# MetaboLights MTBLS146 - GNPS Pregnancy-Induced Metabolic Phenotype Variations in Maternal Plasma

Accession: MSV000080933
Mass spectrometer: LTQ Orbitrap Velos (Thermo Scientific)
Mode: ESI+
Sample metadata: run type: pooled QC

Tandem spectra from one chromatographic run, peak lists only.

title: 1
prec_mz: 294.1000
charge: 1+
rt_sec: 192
Mz: [132.073,133.096,160.042,161.048,247.091,248.121]
ab: [17,7,100,50,7,9]

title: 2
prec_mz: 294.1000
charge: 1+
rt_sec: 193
Mz: [132.074,133.071,160.081,161.077,247.119,248.158]
ab: [19,8,100,70,8,10]

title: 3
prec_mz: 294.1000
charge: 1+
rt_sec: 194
Mz: [132.091,133.097,160.048,161.070,247.139,248.141]
ab: [19,10,100,79,5,12]

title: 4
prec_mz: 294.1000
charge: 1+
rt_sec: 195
Mz: [132.096,133.095,160.064,161.061,247.168,248.134]
ab: [19,9,100,74,6,12]

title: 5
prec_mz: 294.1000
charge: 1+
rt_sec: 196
Mz: [132.072,133.062,160.062,161.044,247.121,248.160]
ab: [19,8,100,67,7,10]

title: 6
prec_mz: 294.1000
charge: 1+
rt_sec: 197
Mz: [132.091,133.058,160.070,161.064,247.111,248.133]
ab: [18,8,100,65,8,10]

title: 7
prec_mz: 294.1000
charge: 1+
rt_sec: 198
Mz: [132.089,133.076,160.022,161.048,247.105,248.135]
ab: [19,7,100,60,7,10]

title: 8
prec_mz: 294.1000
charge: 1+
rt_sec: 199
Mz: [132.076,133.089,160.088,161.056,247.129,248.133]
ab: [20,11,100,83,6,12]

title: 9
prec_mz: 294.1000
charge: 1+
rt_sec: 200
Mz: [132.091,133.092,160.053,161.023,247.137,248.124]
ab: [18,9,100,75,7,11]

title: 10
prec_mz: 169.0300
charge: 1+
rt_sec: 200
Mz: [123.159,126.052,127.045,141.035,142.046,151.039,151.988]
ab: [3,10,2,100,4,6,36]

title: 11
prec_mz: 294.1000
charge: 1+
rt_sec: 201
Mz: [132.083,133.108,160.042,161.051,247.132,248.122]
ab: [19,7,100,65,7,9]

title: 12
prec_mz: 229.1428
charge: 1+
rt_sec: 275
Mz: [83.111,101.126,111.111,129.102,141.084,142.112,147.079,193.135,211.162]
ab: [5,2,6,37,4,13,48,15,100]

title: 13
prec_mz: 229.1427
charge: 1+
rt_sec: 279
Mz: [111.112,129.102,141.152,142.118,147.111,193.106,211.150]
ab: [8,42,6,14,49,12,100]

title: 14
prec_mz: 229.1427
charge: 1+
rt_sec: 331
Mz: [83.120,111.070,129.103,141.132,142.110,147.078,193.094,211.134]
ab: [5,7,36,5,11,47,12,100]

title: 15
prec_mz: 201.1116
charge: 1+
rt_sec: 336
Mz: [101.112,111.111,129.095,147.054,153.120,155.107,183.111]
ab: [4,28,97,8,2,2,100]

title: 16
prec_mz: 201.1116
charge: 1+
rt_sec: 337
Mz: [111.090,129.073,147.084,155.082,165.148,169.004,183.080]
ab: [28,100,7,2,2,2,99]

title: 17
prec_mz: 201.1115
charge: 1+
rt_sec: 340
Mz: [101.110,111.061,129.053,147.053,154.997,165.058,183.113]
ab: [4,30,97,8,3,2,100]

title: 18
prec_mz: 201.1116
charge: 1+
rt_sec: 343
Mz: [111.121,129.094,147.102,155.113,169.039,183.118]
ab: [28,100,7,3,2,93]

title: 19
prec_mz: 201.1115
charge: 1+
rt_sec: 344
Mz: [111.079,129.069,147.071,154.992,183.120]
ab: [26,100,8,3,99]

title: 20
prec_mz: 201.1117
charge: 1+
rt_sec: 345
Mz: [101.107,111.115,129.095,147.070,155.081,165.100,183.098]
ab: [3,29,100,8,3,2,97]

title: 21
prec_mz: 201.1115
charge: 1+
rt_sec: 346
Mz: [101.098,111.091,129.101,147.065,153.124,155.016,165.203,169.032,183.119]
ab: [5,29,93,7,2,3,2,3,100]

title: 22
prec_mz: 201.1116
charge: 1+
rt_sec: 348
Mz: [111.110,129.079,147.091,153.137,155.033,165.175,183.090]
ab: [30,100,7,2,2,2,98]

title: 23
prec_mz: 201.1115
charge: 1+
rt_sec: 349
Mz: [101.084,111.091,129.054,147.041,153.103,154.975,165.151,169.033,183.086]
ab: [5,28,100,7,2,3,2,2,94]

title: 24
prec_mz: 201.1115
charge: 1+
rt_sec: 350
Mz: [101.120,111.082,129.087,147.049,155.024,165.104,169.037,183.134]
ab: [5,30,100,8,3,2,2,100]

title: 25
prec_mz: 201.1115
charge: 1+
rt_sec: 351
Mz: [111.117,129.108,147.065,153.161,155.093,165.131,169.070,173.166,183.111]
ab: [29,94,8,2,3,2,2,2,100]

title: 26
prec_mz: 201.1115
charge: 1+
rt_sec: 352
Mz: [111.065,129.091,147.053,155.114,165.101,169.081,183.106]
ab: [33,98,7,3,3,3,100]

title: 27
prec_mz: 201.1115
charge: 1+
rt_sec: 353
Mz: [101.089,111.077,129.064,147.033,153.098,155.091,165.190,169.046,183.064]
ab: [5,30,100,7,2,3,2,3,100]

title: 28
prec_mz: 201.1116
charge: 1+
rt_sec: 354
Mz: [101.115,111.105,129.069,147.055,155.013,156.988,165.186,169.017,183.108]
ab: [3,29,96,8,3,2,2,2,100]

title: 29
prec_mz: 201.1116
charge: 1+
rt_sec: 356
Mz: [101.082,111.079,129.058,147.092,155.105,165.186,183.049]
ab: [4,32,100,9,3,3,98]

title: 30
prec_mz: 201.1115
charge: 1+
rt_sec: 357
Mz: [111.083,129.060,147.060,154.990,165.059,183.130]
ab: [29,93,8,3,2,100]

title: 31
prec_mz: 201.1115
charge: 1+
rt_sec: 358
Mz: [101.109,111.100,129.068,147.042,155.096,169.013,183.061]
ab: [4,28,99,7,3,2,100]

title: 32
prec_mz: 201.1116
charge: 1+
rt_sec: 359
Mz: [101.140,111.078,129.060,147.005,155.029,165.093,168.999,183.094]
ab: [5,32,100,7,3,2,3,99]

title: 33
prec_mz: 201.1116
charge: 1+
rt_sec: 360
Mz: [101.085,111.089,129.067,147.032,153.130,155.019,165.020,169.035,183.057]
ab: [4,28,100,8,2,3,2,2,100]

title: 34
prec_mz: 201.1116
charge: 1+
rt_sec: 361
Mz: [111.112,129.084,147.098,155.066,169.061,183.102]
ab: [31,99,9,3,2,100]

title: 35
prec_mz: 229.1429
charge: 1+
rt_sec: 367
Mz: [101.111,111.110,129.102,141.115,147.056,193.126,211.112]
ab: [2,6,37,5,48,13,100]

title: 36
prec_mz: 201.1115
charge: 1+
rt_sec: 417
Mz: [101.125,111.138,129.102,147.120,153.126,155.052,157.121,169.063,183.124]
ab: [3,31,96,7,3,3,2,3,100]

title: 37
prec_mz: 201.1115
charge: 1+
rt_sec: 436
Mz: [101.118,111.086,129.069,147.075,155.022,169.018,183.111]
ab: [4,29,92,7,3,3,100]

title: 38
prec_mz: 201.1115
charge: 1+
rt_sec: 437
Mz: [101.075,111.085,129.058,147.065,153.157,154.946,165.201,168.999,183.081]
ab: [4,31,100,9,3,3,2,2,97]

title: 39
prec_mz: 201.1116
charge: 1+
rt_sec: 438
Mz: [101.103,111.108,129.083,147.080,155.031,165.086,183.090]
ab: [4,29,100,6,3,2,91]

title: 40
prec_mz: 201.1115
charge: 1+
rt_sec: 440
Mz: [101.117,111.082,129.058,147.061,155.122,165.177,183.121]
ab: [3,29,100,7,3,3,98]
